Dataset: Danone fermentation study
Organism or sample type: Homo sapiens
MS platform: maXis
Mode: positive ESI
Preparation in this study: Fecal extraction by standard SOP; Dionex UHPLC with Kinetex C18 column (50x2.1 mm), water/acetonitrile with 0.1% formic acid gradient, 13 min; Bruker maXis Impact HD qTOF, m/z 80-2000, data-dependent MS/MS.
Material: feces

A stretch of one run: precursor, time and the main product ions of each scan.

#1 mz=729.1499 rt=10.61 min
(685.4367,79)
(686.4388,35)
(687.4444,10)
(706.1484,79)
(706.4839,100)
(706.8220,73)
(707.1542,21)
(707.4884,9)
(707.8281,6)
(725.1655,6)
(725.4901,25)
(725.5880,40)
(725.8281,16)
(726.1627,10)
(726.5023,13)
(726.5878,27)
(727.4714,39)
(727.5862,10)

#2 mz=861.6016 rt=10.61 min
(273.2026,5)
(438.2950,6)
(525.3487,4)
(670.4606,5)
(795.5577,5)
(802.8896,14)
(803.2222,15)
(803.5589,9)
(803.8488,4)
(803.8881,10)
(853.5840,5)
(857.5839,6)
(857.6708,31)
(858.6769,18)
(859.2805,19)
(859.6149,24)
(859.9432,13)
(861.5972,100)

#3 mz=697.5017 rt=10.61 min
(87.0428,52)
(99.0811,62)
(117.0902,92)
(186.1265,50)
(233.1753,86)
(247.8282,82)
(267.1794,91)
(273.1886,92)
(380.2480,75)
(389.2498,73)
(409.2623,83)
(438.2879,70)
(447.2981,81)
(467.3059,100)
(467.8096,59)
(496.3296,76)
(525.3483,58)
(554.3712,54)

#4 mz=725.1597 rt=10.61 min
(439.1998,5)
(524.3509,8)
(663.4552,6)
(685.4369,100)
(686.4396,54)
(687.4438,14)
(706.1523,78)
(706.4894,60)
(706.8239,31)
(707.1570,17)
(707.4777,9)
(721.5054,12)
(722.5253,10)
(723.1741,12)
(723.4309,6)
(723.4983,20)
(723.5822,7)
(725.1575,34)

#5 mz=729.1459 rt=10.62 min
(685.4352,75)
(686.4391,42)
(687.4448,8)
(706.1517,100)
(706.4834,85)
(706.7712,10)
(706.8217,52)
(707.1573,27)
(707.4894,11)
(725.1590,17)
(725.4871,39)
(725.5914,53)
(725.8250,38)
(726.1692,15)
(726.4913,9)
(726.5914,31)
(727.4754,49)
(727.6023,10)

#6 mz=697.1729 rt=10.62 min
(81.0299,37)
(99.0815,36)
(117.0901,100)
(175.1311,47)
(186.1256,50)
(233.1754,49)
(247.8305,48)
(267.1742,39)
(305.8690,44)
(380.2421,55)
(389.2508,52)
(409.2689,81)
(409.7695,36)
(438.2819,41)
(447.2970,40)
(467.3147,48)
(467.8162,53)
(505.3291,37)

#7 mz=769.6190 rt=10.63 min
(117.0880,2)
(197.1155,3)
(278.9253,3)
(337.1095,2)
(364.8297,2)
(433.2810,3)
(456.9283,2)
(465.8488,3)
(706.1439,8)
(733.5015,2)
(765.6095,3)
(765.6462,3)
(766.2102,3)
(766.6243,3)
(767.5527,5)
(767.6162,4)
(767.6887,5)
(769.6158,100)

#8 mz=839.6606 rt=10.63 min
(292.2711,3)
(555.4163,3)
(664.6196,4)
(706.4927,5)
(706.8137,6)
(825.1197,3)
(835.2031,4)
(835.5897,3)
(835.7137,7)
(836.0753,4)
(836.5782,3)
(836.6600,3)
(836.7104,4)
(836.9050,3)
(837.5535,3)
(837.6313,8)
(838.1069,4)
(839.6592,100)

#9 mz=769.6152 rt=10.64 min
(81.0304,3)
(101.0690,4)
(283.2605,2)
(343.9234,3)
(424.2087,3)
(487.2983,3)
(706.1459,3)
(706.4847,7)
(744.8419,2)
(757.3293,2)
(765.5251,3)
(765.6188,3)
(766.4910,3)
(766.5406,3)
(767.0380,2)
(767.5822,5)
(767.8419,2)
(769.6133,100)

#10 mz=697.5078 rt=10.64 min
(87.0434,58)
(99.0803,77)
(117.0910,76)
(186.1247,59)
(244.1707,45)
(247.8259,46)
(248.1657,57)
(387.2465,48)
(389.2516,46)
(409.2650,100)
(438.2840,98)
(467.3062,69)
(467.8146,48)
(496.3336,77)
(525.8520,47)
(554.3625,51)
(563.3713,53)
(583.3962,58)

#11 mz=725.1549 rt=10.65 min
(81.0320,6)
(145.0838,5)
(198.1244,6)
(525.3549,6)
(685.4369,66)
(686.4427,30)
(687.4349,7)
(705.8097,6)
(706.1533,59)
(706.4861,70)
(706.8229,33)
(707.1555,19)
(721.5029,13)
(722.5892,6)
(723.1786,7)
(723.5078,25)
(723.6002,7)
(725.1547,100)

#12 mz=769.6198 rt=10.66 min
(226.9511,3)
(273.1872,2)
(285.2717,2)
(350.1624,3)
(367.2259,2)
(454.2879,2)
(493.9945,2)
(550.6318,2)
(706.1411,2)
(706.4831,6)
(725.8318,2)
(749.5036,2)
(765.5956,2)
(766.6179,3)
(766.6520,2)
(767.5503,2)
(767.5914,3)
(769.6212,100)

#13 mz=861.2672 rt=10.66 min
(117.0904,3)
(175.1334,3)
(389.2557,5)
(467.3183,4)
(583.3922,4)
(670.4593,4)
(706.8148,3)
(795.5398,3)
(802.8876,5)
(803.2247,10)
(803.5521,6)
(803.8954,4)
(804.2281,3)
(857.6613,13)
(858.6602,6)
(859.2838,8)
(859.6189,18)
(861.2672,100)

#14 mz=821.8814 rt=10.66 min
(87.0441,13)
(101.0696,5)
(115.0744,4)
(438.2874,6)
(706.1580,7)
(775.5261,5)
(802.8837,28)
(803.2297,29)
(803.5486,12)
(803.8855,11)
(804.2227,8)
(818.5872,9)
(818.9182,11)
(819.5766,4)
(819.6207,4)
(819.9048,29)
(820.2374,23)
(821.8878,100)

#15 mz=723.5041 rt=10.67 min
(87.0440,47)
(233.1723,15)
(244.1689,19)
(283.2650,35)
(337.1000,18)
(619.4094,15)
(685.4360,100)
(686.4429,42)
(687.4458,14)
(706.1462,40)
(706.4846,32)
(706.8336,21)
(720.6301,17)
(721.5065,35)
(721.6382,18)
(721.7943,16)
(721.8438,20)
(723.5096,38)

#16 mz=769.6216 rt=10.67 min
(87.0424,4)
(273.0423,2)
(283.2637,3)
(385.2321,2)
(706.1578,4)
(706.8101,2)
(725.3629,2)
(726.4456,2)
(750.4741,2)
(765.9999,3)
(766.6092,3)
(766.6672,2)
(767.2711,2)
(767.4613,2)
(767.4996,2)
(767.5425,2)
(767.6021,4)
(769.6162,100)

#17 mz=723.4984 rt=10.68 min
(87.0451,27)
(117.0911,15)
(200.1176,17)
(203.1248,16)
(206.1311,11)
(229.1431,14)
(283.2658,26)
(685.4358,100)
(686.4463,43)
(706.1569,23)
(706.4872,27)
(719.6026,11)
(720.4803,14)
(720.6429,16)
(720.8154,15)
(721.5051,31)
(721.6331,18)
(723.5013,24)

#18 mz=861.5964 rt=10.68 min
(117.0924,5)
(233.1774,4)
(305.8848,4)
(496.3215,5)
(525.3552,4)
(612.4212,4)
(612.9226,4)
(641.4366,5)
(802.9078,4)
(803.5554,7)
(803.8878,8)
(857.6631,5)
(858.5895,5)
(859.2862,16)
(859.4704,4)
(859.6119,26)
(859.9510,20)
(861.6007,100)

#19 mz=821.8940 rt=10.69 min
(87.0465,9)
(187.0368,8)
(233.1808,9)
(258.1685,5)
(361.9357,5)
(785.5322,5)
(802.8947,21)
(803.2260,23)
(803.5594,22)
(803.8962,13)
(818.5814,10)
(818.9002,7)
(819.2667,6)
(819.5981,11)
(819.9064,23)
(820.1831,7)
(820.2473,17)
(821.8909,100)

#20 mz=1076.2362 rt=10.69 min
(145.0789,4)
(383.1987,3)
(544.3159,4)
(707.4993,4)
(729.0102,3)
(1031.2026,4)
(1047.7347,18)
(1048.2262,20)
(1048.7335,11)
(1049.2631,5)
(1052.7258,7)
(1053.7297,6)
(1068.3126,4)
(1073.2432,19)
(1073.7551,18)
(1074.2625,16)
(1074.3331,4)
(1076.2362,100)

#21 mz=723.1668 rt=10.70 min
(87.0436,48)
(117.0906,19)
(200.1226,29)
(273.1921,19)
(283.2640,46)
(371.2423,21)
(496.8253,24)
(685.4388,100)
(686.4397,65)
(706.1593,41)
(706.4937,27)
(709.8098,31)
(719.5109,27)
(720.4792,22)
(720.6350,30)
(721.5197,51)
(721.5695,25)
(723.1619,64)

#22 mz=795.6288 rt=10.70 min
(99.0816,9)
(117.0908,13)
(157.1248,7)
(186.1277,8)
(273.1899,6)
(325.2199,11)
(389.2515,13)
(438.2892,7)
(447.2937,7)
(467.8151,8)
(496.3264,11)
(505.3342,8)
(525.3477,15)
(545.3696,6)
(583.3885,11)
(621.4151,10)
(793.4916,28)
(795.6339,100)

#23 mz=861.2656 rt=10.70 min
(117.0910,7)
(447.2928,4)
(554.8823,4)
(641.4286,4)
(679.4647,4)
(737.4943,5)
(802.8949,6)
(803.2205,11)
(803.5538,8)
(803.8908,5)
(857.6713,9)
(858.5966,6)
(858.6800,4)
(859.2789,18)
(859.5111,4)
(859.6171,21)
(859.7084,4)
(861.2663,100)

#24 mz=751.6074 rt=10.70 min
(117.0927,6)
(337.1022,6)
(706.1575,6)
(706.4772,8)
(706.7999,5)
(725.4928,13)
(725.8361,13)
(747.5007,5)
(747.8450,6)
(748.5005,15)
(748.5896,8)
(748.8551,8)
(749.0297,6)
(749.1713,5)
(749.5217,10)
(749.6376,8)
(749.8407,19)
(751.6113,100)

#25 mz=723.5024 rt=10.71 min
(81.0312,13)
(87.0422,32)
(117.0916,24)
(175.1323,24)
(200.1182,16)
(229.1411,17)
(273.1880,19)
(283.2589,16)
(685.4348,100)
(686.4329,46)
(706.1455,23)
(706.4822,27)
(720.4987,15)
(720.6456,14)
(721.4958,36)
(721.5811,17)
(721.8443,16)
(723.5018,65)

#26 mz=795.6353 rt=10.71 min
(81.0326,6)
(101.0952,8)
(117.0906,6)
(175.1340,8)
(325.2143,7)
(409.2712,6)
(409.7658,6)
(447.2936,6)
(467.3093,13)
(496.3324,9)
(525.3530,6)
(554.3693,6)
(583.8892,9)
(737.4963,8)
(792.0314,6)
(793.4899,23)
(793.5646,6)
(795.6301,100)

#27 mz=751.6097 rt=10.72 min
(87.0435,7)
(171.1139,5)
(429.2816,6)
(489.3183,5)
(706.5087,7)
(706.8148,6)
(725.1441,10)
(725.5057,13)
(725.8293,7)
(734.7779,4)
(736.5048,5)
(748.5287,9)
(748.8677,8)
(749.4127,7)
(749.5157,20)
(749.6078,10)
(749.8402,12)
(751.6038,100)

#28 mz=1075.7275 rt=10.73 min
(87.0457,11)
(99.0817,4)
(203.1232,3)
(391.3648,3)
(441.1684,3)
(679.4603,4)
(793.5251,3)
(803.5484,4)
(851.5896,4)
(900.6483,3)
(1048.2250,4)
(1048.7697,3)
(1053.7281,4)
(1054.2321,3)
(1072.4338,3)
(1073.2413,11)
(1073.7462,22)
(1075.7234,100)

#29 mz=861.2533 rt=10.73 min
(87.0450,4)
(117.0911,4)
(331.2362,3)
(409.2653,6)
(467.3094,3)
(496.3267,4)
(583.3875,3)
(641.4343,3)
(802.8865,8)
(803.2269,6)
(803.5595,8)
(803.8885,3)
(853.6009,4)
(857.6382,5)
(858.6701,5)
(859.2798,12)
(859.6145,14)
(861.2647,100)

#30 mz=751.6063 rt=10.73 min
(283.2681,4)
(309.2790,4)
(706.4951,5)
(706.8188,6)
(725.1517,18)
(725.4939,15)
(725.8282,11)
(727.1934,6)
(747.4868,6)
(748.1792,13)
(748.4977,9)
(748.8470,8)
(749.0210,7)
(749.3544,4)
(749.5074,22)
(749.6228,6)
(749.8313,10)
(751.6017,100)

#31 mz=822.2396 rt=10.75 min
(87.0439,52)
(115.0733,18)
(226.9534,16)
(802.8940,48)
(803.1570,15)
(803.2274,52)
(803.5548,48)
(803.8876,18)
(818.2300,19)
(818.5853,11)
(818.9041,16)
(819.5303,15)
(819.6078,23)
(819.7155,14)
(819.8951,37)
(820.2370,100)
(820.5728,79)
(820.6348,19)

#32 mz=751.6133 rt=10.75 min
(101.0717,7)
(157.1206,7)
(706.4731,8)
(707.5030,6)
(725.1567,8)
(725.5023,15)
(725.8347,6)
(726.1653,12)
(726.4991,8)
(747.4814,5)
(748.5005,16)
(748.8375,7)
(749.0266,7)
(749.5106,20)
(749.5975,5)
(749.6354,5)
(749.8374,8)
(751.6095,100)

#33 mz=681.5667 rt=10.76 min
(322.2212,2)
(337.1040,42)
(338.1069,11)
(365.1343,100)
(366.1387,22)
(367.1438,4)
(551.3362,2)
(663.4548,5)
(678.4078,8)
(679.4619,5)
(681.5657,33)

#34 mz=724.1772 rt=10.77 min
(81.0310,21)
(87.0442,62)
(117.0937,16)
(273.1868,17)
(283.2611,66)
(306.2088,16)
(325.2193,28)
(438.2895,21)
(467.3152,21)
(505.3365,28)
(563.3798,26)
(621.4212,18)
(685.4312,100)
(686.4357,47)
(706.1409,23)
(720.6323,21)
(721.4969,26)
(724.1810,28)

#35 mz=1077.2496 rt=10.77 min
(81.0294,5)
(87.0452,6)
(203.1280,5)
(563.3907,4)
(803.2222,4)
(994.5570,4)
(1047.7281,6)
(1048.2231,8)
(1052.7175,5)
(1053.7269,4)
(1073.2567,16)
(1073.7538,13)
(1074.2725,16)
(1074.7643,11)
(1075.2589,6)
(1075.2977,6)
(1075.7264,91)
(1077.2457,100)

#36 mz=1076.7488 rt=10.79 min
(87.0442,3)
(99.0756,3)
(233.1732,3)
(399.2309,2)
(443.3275,3)
(445.2773,3)
(802.9012,2)
(882.6055,3)
(1027.6710,3)
(1047.7502,3)
(1048.7394,2)
(1052.7144,3)
(1053.2417,8)
(1073.2461,8)
(1073.7498,7)
(1074.2524,15)
(1074.7739,13)
(1076.7421,100)

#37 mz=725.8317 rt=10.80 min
(87.0433,4)
(99.0820,3)
(117.0905,4)
(175.1317,2)
(186.1199,2)
(233.1750,3)
(447.2906,2)
(621.4256,2)
(679.4644,3)
(685.4385,9)
(686.4368,4)
(706.1514,4)
(706.4850,2)
(723.1641,5)
(723.4960,6)
(723.8424,10)
(724.1801,11)
(725.8331,100)

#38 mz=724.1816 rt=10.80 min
(81.0322,40)
(87.0432,64)
(99.0798,45)
(117.0919,53)
(175.1315,33)
(325.2208,30)
(389.2494,29)
(438.2872,24)
(447.2939,35)
(496.3275,31)
(563.3823,41)
(621.4135,27)
(679.4623,26)
(685.4378,100)
(686.4479,53)
(721.5863,24)
(721.6534,26)
(724.1794,89)

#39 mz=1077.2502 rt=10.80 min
(99.0805,3)
(175.1326,4)
(215.1593,3)
(447.2959,3)
(738.5013,4)
(795.5306,3)
(881.5906,3)
(969.6758,4)
(1048.7275,3)
(1053.7345,6)
(1073.2413,4)
(1073.7471,11)
(1074.2677,12)
(1074.7649,14)
(1075.2754,11)
(1075.5784,3)
(1075.7252,56)
(1077.2498,100)

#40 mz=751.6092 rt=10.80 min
(87.0450,6)
(233.0747,4)
(612.4326,4)
(692.6254,4)
(725.1595,6)
(725.4921,20)
(725.8364,34)
(726.1729,11)
(726.5033,10)
(733.5259,3)
(748.4868,6)
(749.0164,4)
(749.4738,8)
(749.5768,5)
(749.6129,3)
(749.8455,4)
(749.9551,3)
(751.6085,100)

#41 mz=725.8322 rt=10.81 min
(81.0306,2)
(87.0436,4)
(117.0906,2)
(157.1207,2)
(233.1752,3)
(267.1785,3)
(305.8695,3)
(325.2219,2)
(363.9164,3)
(389.2544,2)
(496.3354,2)
(685.4418,7)
(686.4455,4)
(723.1681,3)
(723.5032,4)
(723.8472,9)
(724.1794,11)
(725.8314,100)

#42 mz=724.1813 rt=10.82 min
(87.0426,37)
(117.0911,34)
(247.8251,33)
(306.2042,40)
(380.2480,41)
(383.2625,32)
(409.2675,39)
(438.2909,48)
(447.2956,37)
(496.3271,37)
(496.8317,29)
(505.3314,62)
(525.3531,32)
(679.4545,52)
(685.4391,100)
(686.4398,61)
(722.5131,29)
(724.1809,63)

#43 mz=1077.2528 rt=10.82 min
(87.0460,3)
(88.0481,2)
(186.1294,3)
(505.3340,2)
(621.4205,3)
(738.4970,3)
(795.5494,5)
(970.6652,3)
(1027.7278,4)
(1073.2526,7)
(1073.4274,4)
(1073.7567,7)
(1074.2703,15)
(1074.7701,9)
(1075.2076,2)
(1075.2733,9)
(1075.7369,34)
(1077.2527,100)

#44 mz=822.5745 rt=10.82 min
(87.0454,7)
(99.0817,10)
(197.1196,5)
(306.2137,6)
(337.1000,7)
(389.2437,6)
(505.3330,5)
(737.5076,6)
(802.8818,18)
(803.2204,16)
(803.5604,8)
(819.2374,7)
(819.8960,18)
(820.2366,22)
(820.5655,29)
(820.9153,17)
(821.0479,17)
(822.5701,100)

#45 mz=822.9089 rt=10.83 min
(87.0450,12)
(117.0912,8)
(233.1760,10)
(554.3763,8)
(583.3865,7)
(679.4774,8)
(797.5430,11)
(802.8941,24)
(803.2200,28)
(803.5504,27)
(803.8898,9)
(819.8979,15)
(820.2209,9)
(820.5787,30)
(820.9124,35)
(821.0461,9)
(821.2495,24)
(822.9048,100)

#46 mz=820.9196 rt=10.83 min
(175.1322,45)
(200.1221,40)
(297.2889,36)
(525.3570,34)
(781.0945,31)
(795.5431,53)
(803.2247,100)
(803.5683,40)
(806.5591,34)
(815.5703,39)
(816.5666,48)
(817.0757,46)
(817.5637,36)
(817.6802,32)
(818.0763,51)
(818.2704,42)
(818.5796,72)
(818.9041,31)

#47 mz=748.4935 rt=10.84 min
(309.2775,46)
(588.8990,15)
(676.5754,19)
(677.5866,15)
(678.5988,15)
(725.4938,90)
(725.8361,100)
(726.1140,14)
(726.1650,97)
(726.5046,69)
(726.8266,26)
(744.5159,17)
(744.8454,24)
(745.1813,40)
(745.5023,17)
(745.5605,25)
(745.8501,17)
(746.6376,24)

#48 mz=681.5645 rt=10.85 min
(243.0997,2)
(337.1046,53)
(338.1080,13)
(339.1070,3)
(365.1369,100)
(366.1379,20)
(367.1473,5)
(495.2646,3)
(663.4522,3)
(677.4072,2)
(678.4109,5)
(679.4356,3)
(679.4556,3)
(681.5630,52)

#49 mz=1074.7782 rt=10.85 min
(87.0453,22)
(99.0797,59)
(101.0842,20)
(117.0920,51)
(429.2781,26)
(563.3752,31)
(621.4146,43)
(737.5105,41)
(795.5425,27)
(796.5567,24)
(853.5754,29)
(853.6129,28)
(1053.7334,27)
(1071.7982,31)
(1072.2848,25)
(1072.9647,27)
(1073.2351,37)
(1074.7821,100)

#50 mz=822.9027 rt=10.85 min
(87.0456,11)
(117.0912,8)
(325.2168,10)
(779.7590,7)
(795.5501,9)
(802.8893,21)
(803.2254,35)
(803.5616,16)
(819.9062,14)
(820.2422,24)
(820.4805,8)
(820.5834,36)
(820.7095,8)
(820.9165,22)
(821.0465,9)
(821.1948,8)
(821.2463,14)
(822.9059,100)

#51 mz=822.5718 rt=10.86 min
(99.0801,4)
(157.1091,3)
(159.1354,3)
(447.2980,3)
(525.3550,4)
(802.8863,9)
(803.2303,13)
(803.8887,5)
(818.5873,4)
(819.2322,8)
(819.6089,5)
(819.9106,5)
(820.2396,11)
(820.4836,4)
(820.5616,8)
(820.9185,12)
(821.0516,8)
(822.5657,100)

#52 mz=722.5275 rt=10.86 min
(87.0443,69)
(117.0897,76)
(175.1342,76)
(186.1234,64)
(305.8725,72)
(313.1996,53)
(325.2231,80)
(389.2493,72)
(438.2888,74)
(447.2932,67)
(467.3162,77)
(496.3303,59)
(505.3316,71)
(525.3503,79)
(563.3743,51)
(621.4251,57)
(679.4616,91)
(685.4360,100)

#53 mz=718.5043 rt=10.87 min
(99.0792,57)
(117.0896,86)
(175.1346,89)
(233.1734,68)
(244.1687,50)
(247.8289,81)
(267.1784,100)
(273.1882,45)
(305.8722,65)
(325.2201,72)
(380.2480,45)
(389.2495,59)
(409.2705,51)
(438.2840,53)
(467.3081,75)
(505.3241,42)
(525.3477,53)
(679.4580,82)

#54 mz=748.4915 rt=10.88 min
(271.1520,12)
(309.2750,18)
(615.5764,12)
(697.0525,8)
(724.8271,9)
(725.4965,81)
(725.8290,100)
(726.1636,73)
(726.5084,55)
(726.8309,17)
(744.1460,10)
(744.5006,27)
(744.8440,32)
(745.1153,10)
(745.1658,24)
(745.5193,19)
(746.5035,10)
(746.8462,9)

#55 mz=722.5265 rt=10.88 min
(87.0444,51)
(99.0799,88)
(117.0902,100)
(157.1214,45)
(175.1315,54)
(305.8716,52)
(325.2189,62)
(389.2529,60)
(409.2671,73)
(438.2911,51)
(467.3054,71)
(467.8134,53)
(496.3265,45)
(554.3744,48)
(563.3765,49)
(621.4187,63)
(679.4626,99)
(685.4290,61)

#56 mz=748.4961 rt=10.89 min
(309.2752,8)
(365.1367,10)
(615.5751,14)
(725.4963,78)
(725.8338,100)
(726.1660,65)
(726.4978,44)
(726.8453,9)
(727.1749,10)
(744.1673,7)
(744.4601,9)
(744.4996,23)
(744.8301,21)
(745.1815,13)
(745.5074,12)
(746.1887,10)
(746.6573,10)
(748.4954,12)

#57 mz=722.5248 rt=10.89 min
(81.0307,57)
(99.0810,65)
(117.0898,84)
(175.1337,59)
(233.1737,62)
(247.8304,63)
(267.1807,59)
(380.2430,59)
(389.2499,83)
(409.2632,74)
(438.2870,81)
(447.2888,100)
(467.3055,60)
(496.3314,64)
(505.3412,61)
(621.4178,55)
(679.4598,95)
(685.4352,87)

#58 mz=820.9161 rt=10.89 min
(87.0435,29)
(99.0788,38)
(380.2396,20)
(438.2852,42)
(447.2891,20)
(467.8074,25)
(545.3726,23)
(554.8727,27)
(583.8855,21)
(621.4052,20)
(725.8327,22)
(737.5019,23)
(795.5470,24)
(803.5490,69)
(817.6262,24)
(818.5640,44)
(818.9013,19)
(820.9135,100)

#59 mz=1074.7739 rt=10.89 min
(87.0414,18)
(99.0795,15)
(418.8127,12)
(505.3335,13)
(563.3802,25)
(623.4119,13)
(679.4510,34)
(737.5071,27)
(738.5181,31)
(739.5167,13)
(739.6561,12)
(795.5455,32)
(796.5356,15)
(853.5947,35)
(969.6679,16)
(1026.6870,12)
(1071.7751,15)
(1074.7659,100)

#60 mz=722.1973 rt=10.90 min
(99.0804,56)
(117.0899,77)
(157.1026,54)
(305.8690,52)
(325.2181,49)
(380.2465,47)
(389.2503,67)
(438.2892,100)
(447.2957,56)
(467.3082,75)
(467.8136,52)
(496.3320,60)
(505.3306,55)
(525.3525,67)
(563.3734,69)
(583.3871,46)
(621.4189,71)
(679.4586,50)

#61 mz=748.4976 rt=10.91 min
(335.2159,6)
(725.4360,7)
(725.4990,100)
(725.7579,8)
(725.8295,91)
(726.0807,7)
(726.1676,68)
(726.5016,22)
(726.8337,17)
(727.1619,5)
(733.8236,5)
(744.4949,15)
(744.8356,36)
(745.1725,31)
(745.5004,17)
(746.5500,7)
(746.6414,11)
(748.4909,8)

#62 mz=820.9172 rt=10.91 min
(99.0794,22)
(233.1736,19)
(313.1965,21)
(466.8004,19)
(496.3182,19)
(525.3481,28)
(554.3683,24)
(612.9275,26)
(615.5806,24)
(680.4757,21)
(726.1923,23)
(737.5058,31)
(797.8624,22)
(802.8920,25)
(817.5656,30)
(818.5735,28)
(818.9232,31)
(820.9182,100)

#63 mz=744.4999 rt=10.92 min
(87.0442,13)
(117.0899,5)
(226.9524,10)
(336.7050,5)
(676.5681,5)
(725.1409,13)
(725.4997,87)
(725.8311,82)
(726.1679,51)
(726.4979,19)
(740.5206,6)
(740.8375,6)
(741.1687,12)
(741.5218,15)
(742.4969,23)
(742.8524,19)
(742.9921,6)
(744.5070,100)

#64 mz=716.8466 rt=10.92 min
(87.0428,49)
(99.0790,55)
(117.0911,100)
(175.1317,56)
(233.1747,42)
(244.1663,50)
(247.8263,51)
(267.1789,48)
(273.1835,46)
(305.8710,66)
(331.2190,38)
(389.2559,52)
(438.2893,47)
(447.2910,56)
(467.3066,41)
(496.3343,73)
(563.3837,45)
(621.4161,51)

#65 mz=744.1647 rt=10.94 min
(87.0439,13)
(117.0898,10)
(306.7167,4)
(309.2755,6)
(313.1979,4)
(465.2958,5)
(467.3108,6)
(725.4965,50)
(725.8273,65)
(726.1652,32)
(726.5029,11)
(740.4993,7)
(741.0475,5)
(741.4772,5)
(741.9828,6)
(742.2232,4)
(742.5152,18)
(744.1631,100)

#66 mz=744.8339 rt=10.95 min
(87.0440,19)
(233.1764,6)
(309.2842,9)
(343.8943,13)
(466.8013,6)
(679.4590,10)
(725.5031,69)
(725.8309,89)
(726.1218,9)
(726.1698,71)
(726.5003,16)
(726.8385,7)
(741.2005,12)
(741.5403,8)
(742.5100,29)
(742.8419,40)
(743.1902,14)
(744.8386,100)

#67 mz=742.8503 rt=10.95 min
(87.0423,55)
(117.0888,20)
(186.1230,30)
(200.1217,30)
(226.9490,21)
(229.1419,32)
(309.2813,26)
(331.2083,21)
(365.1372,21)
(455.3183,18)
(684.1576,19)
(725.5028,89)
(725.8294,66)
(726.1747,28)
(739.5231,31)
(739.6094,50)
(740.5316,40)
(742.8457,100)

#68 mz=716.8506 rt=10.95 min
(99.0799,55)
(117.0900,79)
(157.1203,43)
(175.1329,56)
(186.1234,58)
(247.8291,100)
(325.2168,55)
(380.2469,56)
(409.2684,94)
(438.2918,58)
(438.7859,44)
(447.2910,99)
(467.3138,91)
(467.8085,49)
(496.3264,67)
(505.3412,55)
(525.8575,50)
(621.4178,53)

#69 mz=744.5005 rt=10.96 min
(87.0450,16)
(244.1643,4)
(371.2394,4)
(724.8158,5)
(725.1511,5)
(725.4988,58)
(725.8332,67)
(726.1644,38)
(726.5092,21)
(726.8425,6)
(741.1553,5)
(741.4619,4)
(741.5224,7)
(742.5000,14)
(742.5311,14)
(742.6028,4)
(742.8495,31)
(744.5003,100)

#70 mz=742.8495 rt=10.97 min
(87.0451,83)
(117.0889,17)
(175.1369,19)
(226.9503,23)
(258.1614,25)
(297.1967,16)
(316.2036,23)
(317.2063,17)
(352.2535,17)
(724.2277,17)
(725.5051,100)
(725.8322,81)
(739.5173,18)
(739.5818,23)
(740.4100,17)
(740.5048,19)
(741.2015,30)
(742.8457,67)

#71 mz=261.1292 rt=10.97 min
(137.0701,2)
(192.0408,4)
(261.1299,100)

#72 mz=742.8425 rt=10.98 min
(81.0322,27)
(87.0446,51)
(115.0752,21)
(229.1475,23)
(401.2279,21)
(455.3143,27)
(475.2863,22)
(677.4310,20)
(707.4657,21)
(725.5040,100)
(725.8306,54)
(726.1873,33)
(739.5016,23)
(739.5937,38)
(739.7936,32)
(740.1898,31)
(741.1884,37)
(742.8510,81)

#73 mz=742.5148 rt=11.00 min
(81.0305,30)
(87.0442,39)
(175.1357,25)
(200.1214,66)
(226.9508,30)
(258.1597,42)
(337.1054,30)
(655.4286,33)
(725.4963,67)
(725.8333,25)
(726.1823,27)
(738.5060,42)
(739.6037,54)
(740.5923,46)
(740.8556,39)
(742.5104,100)

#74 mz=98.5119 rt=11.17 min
(77.9965,19)
(79.0181,3)
(80.9747,5)
(86.0070,6)
(87.0048,89)
(88.0042,7)
(88.9543,3)
(90.9488,7)
(94.0704,2)
(96.0085,100)
(96.1241,5)
(96.9692,4)
(97.0101,24)
